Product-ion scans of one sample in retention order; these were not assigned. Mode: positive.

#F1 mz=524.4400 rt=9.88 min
137.0912  5 | 165.0901  91 | 166.0942  11 | 191.1388  100 | 192.1414  7 | 381.3321  4 |
522.5974  86

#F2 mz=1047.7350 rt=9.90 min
89.0612  5 | 133.0870  16 | 177.1116  9 | 191.1392  11 | 195.1220  5 | 239.1482  7 |
245.2277  8 | 263.2380  14 | 283.1738  6 | 307.2632  100 | 308.2647  17 | 309.2773  8 |
327.2014  5 | 333.2795  3 | 1045.7466  9 | 1047.7480  7

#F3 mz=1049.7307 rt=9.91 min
89.0607  7 | 109.1028  5 | 133.0860  23 | 177.1125  10 | 191.1417  11 | 195.1230  6 |
245.2259  8 | 263.2357  18 | 283.1703  5 | 307.2637  100 | 308.2666  22 | 309.2754  6 |
1045.7454  6 | 1046.2529  16 | 1046.7433  17 | 1047.2565  17 | 1047.7542  9 | 1049.7201  25

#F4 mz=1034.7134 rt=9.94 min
89.0615  5 | 109.1010  4 | 133.0863  15 | 175.1499  3 | 177.1135  8 | 195.1233  4 |
221.1398  3 | 239.1506  7 | 245.2264  8 | 263.2375  14 | 264.2415  3 | 283.1746  5 |
289.2521  3 | 307.2630  100 | 308.2654  21 | 309.2749  4 | 1034.7178  17

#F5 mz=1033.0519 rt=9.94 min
89.0610  5 | 95.0855  4 | 133.0865  21 | 177.1145  10 | 195.1215  5 | 239.1492  5 |
245.2272  13 | 263.2362  15 | 264.2419  3 | 283.1765  5 | 307.2629  100 | 308.2661  28 |
309.2712  5 | 351.2931  4 | 673.4510  3 | 865.6487  3

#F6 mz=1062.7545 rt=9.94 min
89.0602  3 | 109.1025  4 | 133.0860  16 | 177.1142  10 | 195.1225  8 | 239.1464  4 |
245.2260  11 | 263.2388  16 | 264.2400  4 | 283.1760  6 | 307.2630  100 | 308.2676  18 |
309.2789  8 | 1005.0262  3 | 1058.7268  3

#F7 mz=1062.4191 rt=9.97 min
89.0604  4 | 133.0864  17 | 177.1141  7 | 195.1225  6 | 239.1503  5 | 245.2264  7 |
263.2369  14 | 283.1762  5 | 307.2632  100 | 308.2661  17 | 309.2747  6 | 327.1992  3 |
351.2873  6 | 1059.7446  3

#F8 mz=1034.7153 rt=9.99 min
89.0616  6 | 133.0853  14 | 177.1115  10 | 195.1248  3 | 239.1491  5 | 245.2278  8 |
263.2377  15 | 283.1739  6 | 289.2519  3 | 307.2632  100 | 308.2677  21 | 309.2768  6 |
327.1991  4 | 1034.7151  20

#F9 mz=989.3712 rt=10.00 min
89.0624  4 | 133.0865  12 | 163.1494  3 | 177.1113  6 | 195.1207  4 | 239.1495  5 |
245.2243  9 | 263.2365  14 | 264.2371  3 | 307.2634  100 | 308.2669  26 | 309.2772  6 |
351.2863  3

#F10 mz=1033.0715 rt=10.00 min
89.0605  4 | 121.1020  3 | 133.0848  18 | 177.1123  7 | 195.1245  5 | 239.1497  5 |
245.2250  9 | 263.2365  13 | 264.2422  3 | 283.1759  3 | 289.2530  3 | 307.2634  100 |
308.2662  24 | 327.2021  4 | 865.6395  4 | 909.6642  4 | 976.0109  3

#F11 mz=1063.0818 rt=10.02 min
89.0613  7 | 95.0861  4 | 133.0864  17 | 161.1375  3 | 177.1117  8 | 195.1227  3 |
239.1475  9 | 245.2273  11 | 263.2372  16 | 264.2418  4 | 283.1747  6 | 289.2520  5 |
307.2628  100 | 308.2671  23 | 309.2769  6 | 327.2013  4 | 351.2891  4 | 1005.6958  4

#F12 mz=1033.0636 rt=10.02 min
89.0605  6 | 95.0854  4 | 133.0862  20 | 175.1479  4 | 177.1108  6 | 195.1232  6 |
239.1506  4 | 245.2240  8 | 263.2369  13 | 283.1756  6 | 307.2631  100 | 308.2653  26 |
309.2762  5 | 327.1983  3 | 865.6360  3 | 976.3513  3

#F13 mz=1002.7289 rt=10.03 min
89.0600  5 | 95.0868  4 | 133.0861  13 | 177.1119  7 | 195.1224  5 | 239.1502  4 |
245.2253  10 | 263.2376  11 | 306.2797  5 | 307.2632  100 | 308.2676  22 | 309.2717  7 |
311.2985  4 | 745.4179  4 | 999.3544  4 | 999.6808  3 | 1002.7240  23

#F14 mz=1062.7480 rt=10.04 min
89.0603  9 | 109.1009  3 | 133.0862  19 | 177.1124  10 | 195.1244  7 | 239.1508  7 |
245.2264  9 | 263.2363  17 | 264.2419  3 | 283.1756  5 | 307.2633  100 | 308.2670  21 |
309.2776  7 | 327.2030  3 | 1005.3662  4

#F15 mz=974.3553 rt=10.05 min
89.0604  5 | 133.0857  11 | 149.1346  4 | 177.1114  9 | 195.1245  3 | 239.1507  3 |
245.2248  9 | 263.2380  17 | 264.2423  4 | 282.2798  5 | 306.2752  5 | 307.2635  100 |
308.2669  22 | 309.2751  9 | 311.2886  3 | 575.5108  4

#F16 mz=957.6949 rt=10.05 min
89.0597  3 | 133.0868  12 | 135.1179  3 | 165.0912  8 | 177.1092  5 | 184.0716  3 |
239.1493  3 | 245.2263  10 | 263.2376  13 | 283.1746  4 | 307.2635  100 | 308.2660  23 |
309.2791  6 | 443.3857  3 | 516.4398  7 | 657.3660  4 | 954.6548  3 | 957.6873  13

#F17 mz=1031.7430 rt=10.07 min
89.0608  4 | 133.0861  17 | 177.1124  8 | 195.1235  6 | 239.1505  6 | 245.2241  10 |
263.2371  16 | 283.1753  6 | 307.2628  100 | 308.2663  23 | 309.2745  6 | 327.2019  4

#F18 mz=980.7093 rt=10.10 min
89.0603  5 | 109.1010  4 | 123.1185  4 | 133.0869  10 | 177.1125  7 | 195.1241  4 |
245.2276  10 | 263.2373  13 | 282.2782  6 | 306.2805  8 | 307.2633  100 | 308.2664  21 |
309.2766  7 | 575.5037  7 | 701.3915  5 | 745.4210  4 | 976.6793  4 | 980.7097  21

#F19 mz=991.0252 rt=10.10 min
133.0854  12 | 177.1131  6 | 195.1241  5 | 239.1484  3 | 245.2268  9 | 263.2368  15 |
283.1780  4 | 307.2631  100 | 308.2682  24 | 309.2762  5 | 575.5095  3 | 991.0236  13

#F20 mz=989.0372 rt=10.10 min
89.0611  3 | 133.0857  12 | 177.1125  7 | 239.1517  5 | 245.2269  6 | 263.2361  12 |
307.2635  100 | 308.2670  21 | 309.2761  5 | 575.5081  3

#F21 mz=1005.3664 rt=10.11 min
89.0599  7 | 133.0858  14 | 177.1125  9 | 195.1229  6 | 245.2253  9 | 263.2364  14 |
283.1751  3 | 306.2774  7 | 307.2638  100 | 308.2672  23 | 309.2739  4 | 351.2888  3 |
1001.7106  10 | 1002.2219  13 | 1002.7273  22 | 1003.2318  20 | 1003.7258  18 | 1005.3605  16

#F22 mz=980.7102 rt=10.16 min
89.0609  4 | 123.1159  3 | 133.0865  9 | 177.1127  5 | 195.1214  4 | 245.2272  8 |
263.2366  14 | 282.2802  4 | 306.2810  9 | 307.2634  100 | 308.2671  19 | 309.2775  7 |
575.5015  6 | 701.3964  4 | 976.6672  3 | 980.7102  21

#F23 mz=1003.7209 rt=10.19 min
89.0605  4 | 133.0856  11 | 177.1099  4 | 195.1238  6 | 239.1507  4 | 245.2260  7 |
263.2374  16 | 283.1725  4 | 306.2782  3 | 307.2634  100 | 308.2659  20 | 309.2768  6 |
351.2943  4 | 1001.7130  15 | 1002.2177  15 | 1003.7337  11

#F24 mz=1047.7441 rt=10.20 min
89.0608  5 | 133.0868  19 | 177.1120  9 | 191.1387  3 | 195.1236  6 | 239.1487  6 |
245.2271  9 | 263.2359  16 | 283.1746  6 | 307.2637  100 | 308.2664  24 | 309.2744  4 |
327.1990  4 | 351.2864  4 | 1045.7452  10 | 1047.7568  10

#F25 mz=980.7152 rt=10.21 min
133.0861  11 | 177.1129  7 | 195.1226  3 | 245.2253  7 | 263.2371  16 | 264.2396  5 |
282.2791  4 | 306.2793  10 | 307.2641  100 | 308.2668  22 | 309.2690  4 | 575.5031  3 |
576.5051  3 | 701.3976  5 | 976.6654  5 | 977.0161  3 | 980.7063  24

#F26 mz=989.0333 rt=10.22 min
89.0614  4 | 133.0861  13 | 177.1111  5 | 195.1223  4 | 239.1474  5 | 245.2265  9 |
263.2364  14 | 283.1750  4 | 307.2629  100 | 308.2653  19 | 309.2755  6

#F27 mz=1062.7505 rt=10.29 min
89.0605  7 | 133.0861  19 | 177.1134  9 | 195.1258  6 | 239.1498  6 | 245.2262  9 |
263.2373  17 | 281.2516  3 | 283.1773  5 | 307.2635  100 | 308.2672  23 | 309.2714  4 |
327.2024  4 | 1005.6926  3 | 1006.0306  3 | 1060.7521  3

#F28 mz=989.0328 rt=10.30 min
133.0867  12 | 177.1119  7 | 195.1225  5 | 239.1493  4 | 245.2254  8 | 263.2382  14 |
264.2409  4 | 283.1753  3 | 307.2637  100 | 308.2664  25 | 309.2759  8

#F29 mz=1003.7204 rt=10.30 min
89.0610  4 | 133.0870  10 | 177.1111  5 | 195.1212  3 | 245.2271  8 | 263.2361  14 |
264.2401  4 | 283.1764  3 | 307.2635  100 | 308.2666  27 | 309.2766  8 | 311.2915  3 |
1001.7214  15 | 1003.7275  10

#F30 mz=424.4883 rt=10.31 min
135.0762  4 | 137.0962  3 | 149.0988  6 | 163.0766  9 | 163.1118  7 | 165.0910  59 |
177.0909  8 | 191.1082  19 | 205.1189  6 | 219.1423  4 | 424.4878  100

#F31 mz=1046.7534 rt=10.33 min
89.0611  5 | 109.1023  3 | 133.0865  19 | 177.1121  7 | 195.1218  6 | 239.1463  5 |
245.2267  8 | 263.2378  17 | 264.2402  3 | 283.1772  5 | 307.2635  100 | 308.2660  24 |
309.2744  6 | 327.2001  3 | 1046.7480  13

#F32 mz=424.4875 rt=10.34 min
137.0980  3 | 149.0915  4 | 163.0785  4 | 163.1144  9 | 165.0908  35 | 175.1125  5 |
177.0905  5 | 191.1094  4 | 203.1041  3 | 205.1239  6 | 219.1361  5 | 424.4876  100

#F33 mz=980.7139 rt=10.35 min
89.0602  4 | 133.0859  12 | 177.1126  5 | 195.1213  4 | 245.2262  7 | 263.2373  15 |
306.2814  5 | 307.2640  100 | 308.2665  21 | 309.2749  5 | 701.3945  4 | 976.6778  4 |
980.7056  23

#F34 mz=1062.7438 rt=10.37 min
89.0608  6 | 133.0866  20 | 177.1129  7 | 195.1221  5 | 239.1494  9 | 245.2260  9 |
263.2379  16 | 264.2398  3 | 283.1763  7 | 307.2632  100 | 308.2667  23 | 309.2777  7 |
327.2020  3

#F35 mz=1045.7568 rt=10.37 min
89.0611  5 | 133.0867  15 | 177.1124  6 | 195.1224  5 | 239.1472  7 | 245.2255  9 |
263.2378  15 | 283.1747  6 | 307.2635  100 | 308.2669  22 | 309.2758  6 | 327.2010  4 |
1045.7467  8

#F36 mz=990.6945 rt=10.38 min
89.0606  4 | 133.0858  12 | 177.1135  5 | 195.1223  5 | 239.1481  5 | 245.2275  8 |
263.2374  15 | 283.1740  3 | 307.2632  100 | 308.2668  22 | 309.2763  6 | 990.6829  18

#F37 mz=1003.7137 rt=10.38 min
133.0864  10 | 177.1098  4 | 195.1221  4 | 239.1481  3 | 245.2271  8 | 263.2369  12 |
283.1728  4 | 307.2633  100 | 308.2676  25 | 309.2738  5 | 1001.7172  11 | 1003.7252  10

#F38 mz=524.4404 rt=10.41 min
165.0911  72 | 166.0977  6 | 191.1392  85 | 192.1427  5 | 270.3112  6 | 381.3288  7 |
522.5974  100

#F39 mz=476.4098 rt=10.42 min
151.0771  16 | 161.0579  7 | 165.0556  10 | 165.0913  18 | 167.0704  100 | 168.0753  13 |
179.0687  13 | 191.1073  6 | 193.0870  7 | 203.1096  17 | 207.1040  19 | 217.1179  7 |
221.1155  8 | 291.1914  7 | 305.2105  7 | 413.3410  6 | 431.3522  60 | 432.3563  30

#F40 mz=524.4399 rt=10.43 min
137.0970  5 | 165.0908  69 | 166.0926  7 | 191.1388  70 | 192.1465  6 | 282.3175  4 |
381.3287  7 | 522.5977  100

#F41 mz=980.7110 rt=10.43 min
133.0867  9 | 177.1128  5 | 195.1227  5 | 239.1495  4 | 245.2270  8 | 263.2361  13 |
306.2785  3 | 307.2633  100 | 308.2668  19 | 309.2755  5 | 351.2894  3 | 701.3868  3 |
976.6802  3 | 980.7101  21

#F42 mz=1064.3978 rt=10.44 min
89.0603  5 | 109.1010  3 | 133.0860  16 | 177.1129  8 | 195.1223  5 | 239.1486  6 |
245.2274  7 | 263.2370  16 | 283.1754  6 | 307.2635  100 | 308.2655  22 | 309.2758  6 |
327.2047  3 | 1064.3959  19

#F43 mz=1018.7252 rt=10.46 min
89.0614  6 | 133.0853  14 | 177.1127  6 | 195.1256  5 | 239.1492  5 | 245.2249  9 |
263.2378  13 | 283.1758  5 | 307.2629  100 | 308.2657  24 | 309.2736  4

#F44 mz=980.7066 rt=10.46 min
89.0618  4 | 133.0863  11 | 177.1108  6 | 195.1233  4 | 239.1508  4 | 245.2260  9 |
263.2367  11 | 307.2634  100 | 308.2654  19 | 309.2766  5 | 701.3950  4 | 976.6826  5 |
980.7111  24

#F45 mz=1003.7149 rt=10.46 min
133.0864  11 | 177.1121  6 | 195.1232  4 | 239.1475  4 | 245.2280  6 | 263.2369  15 |
264.2409  3 | 283.1743  4 | 307.2633  100 | 308.2680  23 | 309.2733  5 | 1001.7109  10 |
1003.7264  9

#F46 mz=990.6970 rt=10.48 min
89.0614  5 | 133.0868  12 | 177.1122  5 | 195.1214  4 | 239.1496  4 | 245.2260  10 |
263.2378  15 | 283.1750  3 | 307.2636  100 | 308.2668  24 | 309.2753  5 | 990.6874  17

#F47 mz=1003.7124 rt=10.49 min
133.0859  13 | 177.1103  4 | 195.1230  4 | 239.1507  6 | 245.2253  8 | 263.2378  17 |
307.2632  100 | 308.2661  20 | 309.2751  7 | 311.2927  3 | 1001.7187  13

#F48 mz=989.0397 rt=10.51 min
89.0592  3 | 123.1175  3 | 133.0863  11 | 177.1106  5 | 195.1228  4 | 239.1478  5 |
245.2259  8 | 263.2376  15 | 264.2390  3 | 307.2628  100 | 308.2676  23 | 309.2746  8

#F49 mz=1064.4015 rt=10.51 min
89.0605  6 | 133.0859  17 | 177.1118  8 | 195.1220  6 | 239.1487  8 | 245.2277  10 |
263.2371  14 | 264.2398  4 | 283.1750  8 | 307.2638  100 | 308.2656  20 | 309.2786  6 |
351.2909  4 | 1064.3973  21

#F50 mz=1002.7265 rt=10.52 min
89.0610  5 | 133.0870  11 | 177.1116  6 | 195.1239  4 | 239.1496  3 | 245.2273  8 |
263.2389  13 | 307.2632  100 | 308.2677  26 | 309.2744  5 | 311.2962  3 | 745.4184  4 |
999.3503  3 | 1002.7242  20

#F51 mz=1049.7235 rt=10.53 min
89.0609  5 | 133.0867  17 | 177.1116  8 | 195.1227  5 | 239.1494  7 | 245.2270  7 |
263.2376  13 | 283.1753  6 | 307.2636  100 | 308.2665  22 | 309.2725  6 | 327.2016  4 |
1045.7451  4 | 1046.2473  11 | 1046.7515  17 | 1047.2554  16 | 1047.7556  11 | 1049.7225  21

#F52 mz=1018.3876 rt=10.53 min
89.0605  6 | 95.0865  3 | 133.0857  14 | 177.1119  7 | 195.1232  4 | 239.1485  4 |
245.2267  7 | 263.2380  14 | 283.1750  5 | 307.2630  100 | 308.2670  26 | 309.2773  7 |
311.2950  5 | 327.2010  4 | 351.2903  4 | 865.6417  3

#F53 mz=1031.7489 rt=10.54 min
89.0597  4 | 133.0858  18 | 177.1120  9 | 195.1224  4 | 239.1490  5 | 245.2270  9 |
263.2372  13 | 264.2396  3 | 283.1741  7 | 307.2635  100 | 308.2667  24 | 309.2737  5 |
327.2008  3 | 865.6372  5 | 909.6641  3 | 1028.7010  4

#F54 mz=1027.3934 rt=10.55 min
89.0610  4 | 133.0860  17 | 177.1122  7 | 195.1230  5 | 239.1503  7 | 245.2271  7 |
263.2380  13 | 283.1761  6 | 307.2633  100 | 308.2669  24 | 309.2737  5 | 327.2015  4 |
909.6591  3 | 1023.7329  6 | 1024.2319  6 | 1024.7324  6 | 1025.2405  6 | 1025.7487  7

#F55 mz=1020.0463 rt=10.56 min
89.0608  6 | 133.0860  17 | 177.1133  8 | 195.1225  5 | 239.1481  5 | 245.2267  6 |
263.2372  12 | 264.2418  3 | 283.1733  4 | 307.2639  100 | 308.2668  20 | 309.2758  6 |
311.2959  4 | 327.2014  3 | 351.2891  3 | 1020.0373  14

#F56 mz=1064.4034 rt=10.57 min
89.0600  5 | 133.0862  16 | 177.1125  9 | 195.1223  7 | 239.1494  7 | 245.2254  9 |
263.2370  14 | 264.2429  4 | 283.1742  7 | 307.2628  100 | 308.2664  22 | 309.2755  6 |
327.2022  3 | 1064.3978  20

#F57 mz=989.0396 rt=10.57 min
89.0606  4 | 133.0867  13 | 177.1111  6 | 195.1222  3 | 239.1503  4 | 245.2269  9 |
263.2360  16 | 283.1757  4 | 307.2634  100 | 308.2671  19 | 309.2733  5

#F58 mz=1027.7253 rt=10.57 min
89.0612  6 | 133.0866  17 | 177.1129  6 | 195.1236  4 | 239.1481  6 | 245.2267  7 |
263.2363  11 | 283.1743  6 | 307.2639  100 | 308.2669  24 | 309.2735  4 | 327.1999  4 |
351.2892  4 | 1023.7350  4 | 1024.2321  8 | 1024.7385  7 | 1025.2427  5 | 1025.7373  5

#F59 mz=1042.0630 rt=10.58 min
89.0607  5 | 133.0860  19 | 177.1129  7 | 195.1238  6 | 239.1482  7 | 245.2265  9 |
263.2369  14 | 283.1759  5 | 307.2633  100 | 308.2665  22 | 309.2740  6 | 327.2003  3

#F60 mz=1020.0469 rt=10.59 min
89.0612  3 | 133.0869  14 | 177.1126  8 | 195.1248  3 | 239.1474  4 | 245.2268  7 |
263.2364  13 | 283.1744  6 | 307.2635  100 | 308.2661  21 | 309.2768  5 | 327.2009  4 |
1020.0396  11

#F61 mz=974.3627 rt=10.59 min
89.0613  4 | 133.0860  10 | 177.1130  5 | 195.1252  3 | 239.1467  3 | 245.2255  7 |
263.2377  14 | 283.1752  4 | 307.2636  100 | 308.2666  20 | 309.2761  7 | 351.2880  3

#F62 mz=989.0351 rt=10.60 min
89.0610  4 | 133.0867  11 | 177.1125  6 | 195.1204  4 | 239.1513  4 | 245.2267  7 |
263.2381  12 | 283.1726  3 | 307.2632  100 | 308.2656  19 | 309.2773  6

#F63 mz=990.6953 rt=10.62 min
89.0606  3 | 133.0859  11 | 177.1117  6 | 195.1228  7 | 239.1485  4 | 245.2256  10 |
263.2355  14 | 264.2408  4 | 283.1743  4 | 307.2629  100 | 308.2665  22 | 309.2750  7 |
990.6900  13

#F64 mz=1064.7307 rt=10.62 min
89.0607  4 | 133.0863  16 | 177.1106  6 | 195.1223  6 | 239.1488  8 | 245.2258  9 |
263.2376  16 | 283.1751  6 | 307.2630  100 | 308.2649  23 | 309.2752  6 | 327.2018  4 |
351.2927  3 | 1064.7264  12

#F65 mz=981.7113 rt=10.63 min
89.0602  3 | 133.0849  11 | 177.1114  6 | 195.1233  5 | 239.1495  4 | 245.2271  9 |
263.2362  16 | 264.2416  3 | 283.1739  3 | 307.2631  100 | 308.2655  22 | 309.2758  8 |
311.2947  3 | 979.7055  17 | 980.2059  18 | 981.7151  16

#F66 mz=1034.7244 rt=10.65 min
89.0605  6 | 133.0861  16 | 177.1125  8 | 195.1231  5 | 239.1487  6 | 245.2268  7 |
263.2368  13 | 264.2414  4 | 283.1741  6 | 307.2633  100 | 308.2657  21 | 309.2753  5 |
327.2012  4 | 351.2875  4 | 865.6409  3 | 1034.7114  19

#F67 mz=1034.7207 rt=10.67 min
89.0611  7 | 133.0862  14 | 177.1127  9 | 195.1223  4 | 239.1485  6 | 245.2264  9 |
263.2375  12 | 283.1755  6 | 307.2637  100 | 308.2661  20 | 309.2766  5 | 327.2013  4 |
351.2910  3 | 865.6368  4 | 1034.7130  17

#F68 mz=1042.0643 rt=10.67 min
89.0606  5 | 133.0866  16 | 177.1129  8 | 195.1225  6 | 239.1491  7 | 245.2259  8 |
263.2375  15 | 283.1749  6 | 307.2635  100 | 308.2656  21 | 309.2767  6 | 327.2021  3

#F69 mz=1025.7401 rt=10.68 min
89.0601  5 | 133.0859  16 | 177.1126  10 | 195.1224  5 | 239.1483  5 | 245.2258  8 |
263.2361  13 | 264.2405  3 | 283.1746  5 | 307.2631  100 | 308.2671  23 | 309.2753  6 |
311.2929  3 | 351.2877  4 | 1023.7311  8 | 1024.2316  9 | 1025.7410  7

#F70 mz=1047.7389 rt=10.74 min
89.0611  4 | 133.0861  18 | 177.1123  10 | 195.1232  6 | 239.1475  6 | 245.2265  8 |
263.2367  17 | 264.2386  3 | 283.1748  5 | 307.2633  100 | 308.2664  21 | 309.2740  7 |
327.2019  5 | 351.2890  3 | 629.4216  3 | 1045.7463  12 | 1047.7531  13

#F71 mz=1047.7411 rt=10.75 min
89.0610  6 | 133.0864  19 | 177.1118  9 | 195.1234  5 | 239.1484  7 | 245.2265  8 |
263.2358  15 | 264.2399  4 | 283.1761  8 | 289.2544  3 | 307.2631  100 | 308.2674  23 |
309.2759  8 | 327.2016  4 | 351.2898  3 | 1045.7428  11 | 1047.7550  11

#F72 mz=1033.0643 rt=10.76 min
89.0612  6 | 133.0864  17 | 177.1121  8 | 195.1228  4 | 239.1493  7 | 245.2261  8 |
263.2369  16 | 283.1754  5 | 307.2629  100 | 308.2674  22 | 309.2746  6 | 327.2009  3 |
351.2902  4 | 865.6393  4

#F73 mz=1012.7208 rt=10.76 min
89.0607  5 | 133.0866  16 | 177.1125  5 | 195.1227  4 | 239.1483  5 | 245.2244  8 |
263.2356  12 | 264.2413  3 | 283.1729  5 | 307.2628  100 | 308.2675  22 | 309.2744  7 |
327.2003  4 | 333.2809  3 | 351.2883  3

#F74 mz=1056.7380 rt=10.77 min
89.0605  6 | 133.0862  16 | 177.1120  8 | 195.1237  8 | 239.1488  7 | 245.2257  8 |
263.2364  12 | 264.2406  3 | 283.1762  6 | 307.2634  100 | 308.2662  23 | 309.2750  5 |
327.2012  4 | 333.2782  3

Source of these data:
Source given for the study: food metagenome
Instrument: maXis
Extract: ethanol-water
Method: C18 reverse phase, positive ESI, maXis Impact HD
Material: beverage
Data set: GFOP - Food - Plate1-26;28
Repository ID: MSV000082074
